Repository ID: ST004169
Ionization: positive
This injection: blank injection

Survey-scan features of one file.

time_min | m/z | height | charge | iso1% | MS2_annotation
24.27 | 118.0864 | 1.0e6 | - | - |
24.34 | 127.0615 | 1.6e5 | - | - | C4H7N4O+
24.38 | 95.0608 | 6.2e5 | - | - | C5H7N2+
24.47 | 118.0864 | 1.1e6 | - | - |
24.47 | 141.1021 | 5.8e5 | - | - | C7H13N2O+
24.47 | 82.0531 | 3.6e5 | - | - |
24.53 | 104.1073 | 2.4e5 | - | - | C5H14NO+
24.60 | 141.1133 | 2.8e5 | 1 | 9 |
24.60 | 127.0615 | 2.0e5 | - | - | C4H7N4O+
24.60 | 129.0771 | 1.3e5 | - | - |
24.63 | 82.0531 | 3.7e5 | - | - |
24.67 | 122.0965 | 2.5e5 | - | - |
24.80 | 83.0609 | 3.8e6 | - | - |
24.80 | 82.0531 | 3.9e5 | - | - |
24.80 | 104.1073 | 2.3e5 | 1 | 7 |
24.86 | 118.0864 | 1.2e6 | - | - |
24.86 | 127.0615 | 2.7e5 | - | - | C4H7N4O+
24.86 | 104.0709 | 1.7e5 | - | - |
24.93 | 81.0453 | 1.2e6 | - | - |
24.93 | 95.0608 | 7.0e5 | - | - | C5H7N2+
24.93 | 101.0713 | 3.8e5 | - | - | C4H9N2O+
24.93 | 84.0642 | 2.3e5 | - | - |
24.96 | 88.0510 | 1.3e5 | - | - |
25.09 | 122.0813 | 3.7e5 | - | - |
25.12 | 118.0864 | 1.2e6 | - | - |
25.12 | 112.0872 | 2.9e5 | - | - |
25.12 | 84.0642 | 2.2e5 | - | - |
25.19 | 88.0510 | 1.5e5 | - | - |
25.29 | 104.1073 | 2.8e5 | - | - |
25.32 | 82.0531 | 4.4e5 | - | - |
25.32 | 101.0713 | 3.7e5 | - | - | C4H9N2O+
25.35 | 95.0244 | 1.3e5 | - | - |
25.39 | 81.0453 | 1.2e6 | - | - |
25.39 | 95.0608 | 7.4e5 | - | - | C5H7N2+
25.39 | 97.0400 | 5.3e5 | - | - |
25.42 | 123.0554 | 7.2e5 | - | - | C6H7N2O+
25.42 | 122.0965 | 2.2e5 | - | - |
25.45 | 83.0609 | 3.8e6 | - | - |
25.48 | 129.0771 | 5.4e5 | - | - |
25.48 | 127.0615 | 2.9e5 | - | - | C4H7N4O+
25.58 | 104.0709 | 2.2e5 | - | - |
25.61 | 88.0510 | 2.0e5 | - | - |
25.64 | 141.1021 | 6.1e5 | - | - | C7H13N2O+
25.64 | 122.0813 | 4.3e5 | - | - |
25.64 | 136.0617 | 2.5e5 | - | - |
25.64 | 84.0642 | 2.2e5 | - | - |
25.64 | 99.0557 | 1.1e5 | - | - |
25.67 | 122.0965 | 2.2e5 | - | - |
25.67 | 125.0710 | 2.1e5 | - | - |
25.77 | 95.0608 | 7.8e5 | - | - | C5H7N2+
25.84 | 104.1073 | 3.6e5 | - | - |
25.91 | 112.0872 | 3.4e5 | - | - |
25.91 | 127.0615 | 2.7e5 | - | - |
25.91 | 88.0510 | 2.4e5 | - | - |
26.04 | 122.0965 | 2.1e5 | - | - |
26.10 | 88.0762 | 7.7e5 | - | - |
26.10 | 129.0771 | 6.5e5 | - | - |
26.10 | 122.0813 | 3.7e5 | - | - |
26.10 | 84.0642 | 2.1e5 | - | - |
26.13 | 82.0531 | 4.4e5 | - | - |
26.17 | 97.0400 | 4.7e5 | - | - |
26.30 | 104.1073 | 2.3e5 | - | - |
26.34 | 88.0510 | 2.9e5 | - | - |
26.34 | 127.0615 | 2.6e5 | - | - |
26.40 | 118.0864 | 2.2e6 | - | - |
26.46 | 81.0453 | 1.1e6 | - | - |
26.46 | 97.0400 | 5.0e5 | - | - |
26.46 | 122.0965 | 2.2e5 | - | - |
26.49 | 83.0609 | 4.1e6 | 1 | 6 |
26.49 | 141.1133 | 1.9e5 | - | - |
26.53 | 82.0531 | 4.1e5 | - | - |
26.53 | 112.0872 | 3.1e5 | - | - |
26.53 | 186.2215 | 1.0e5 | 1 | 17 |
26.56 | 95.0608 | 7.4e5 | - | - |
26.60 | 122.0813 | 3.6e5 | - | - |
26.66 | 127.0615 | 2.7e5 | - | - |
26.69 | 122.0965 | 2.2e5 | - | - |
26.73 | 81.0453 | 1.1e6 | - | - |
26.73 | 112.0872 | 3.2e5 | - | - |
26.76 | 82.0531 | 4.3e5 | - | - |
26.82 | 88.0762 | 7.6e5 | - | - |
26.82 | 84.0642 | 2.1e5 | - | - |
26.85 | 95.0608 | 7.4e5 | - | - |
26.85 | 88.0510 | 3.1e5 | - | - |
26.88 | 90.0918 | 5.2e5 | - | - |
27.02 | 122.0813 | 4.6e5 | - | - |
27.02 | 112.0872 | 3.4e5 | - | - |
27.02 | 104.0709 | 2.9e5 | - | - |
27.15 | 127.0615 | 3.0e5 | - | - |
27.21 | 104.1074 | 3.6e5 | - | - |
27.25 | 83.0609 | 4.1e6 | - | - |
27.25 | 95.0608 | 7.4e5 | - | - |
27.25 | 122.0965 | 2.1e5 | - | - |
27.28 | 118.0864 | 3.5e6 | - | - |
27.28 | 129.0771 | 7.8e5 | - | - |
27.28 | 88.0762 | 7.5e5 | - | - |
27.28 | 123.0554 | 7.2e5 | - | - |
27.28 | 88.0510 | 3.2e5 | - | - |
27.28 | 125.0710 | 2.2e5 | - | - |
27.31 | 82.0531 | 4.1e5 | - | - |
27.34 | 104.1073 | 2.7e5 | - | - |
27.34 | 84.0642 | 2.2e5 | - | - |
27.34 | 141.1133 | 1.8e5 | - | - |
27.45 | 90.0919 | 5.3e5 | - | - |
27.45 | 97.0400 | 4.4e5 | - | - |
27.48 | 83.0609 | 3.5e6 | - | - |
27.48 | 81.0454 | 1.0e6 | - | - |
27.48 | 112.0872 | 3.4e5 | - | - |
27.54 | 88.0762 | 7.8e5 | - | - |
27.54 | 88.0510 | 3.4e5 | - | - |
27.54 | 127.0615 | 3.1e5 | - | - |
27.57 | 123.0554 | 7.2e5 | - | - | C6H7N2O+
27.71 | 130.1591 | 4.3e6 | 1 | 9 |
27.71 | 90.0554 | 1.5e5 | - | - |
27.77 | 95.0608 | 7.6e5 | - | - |
27.77 | 97.0400 | 4.6e5 | - | - |
27.77 | 88.0510 | 3.2e5 | - | - |
27.77 | 84.0642 | 2.4e5 | - | - |
27.77 | 122.0965 | 2.3e5 | - | - |
27.81 | 141.1133 | 1.7e5 | - | - |
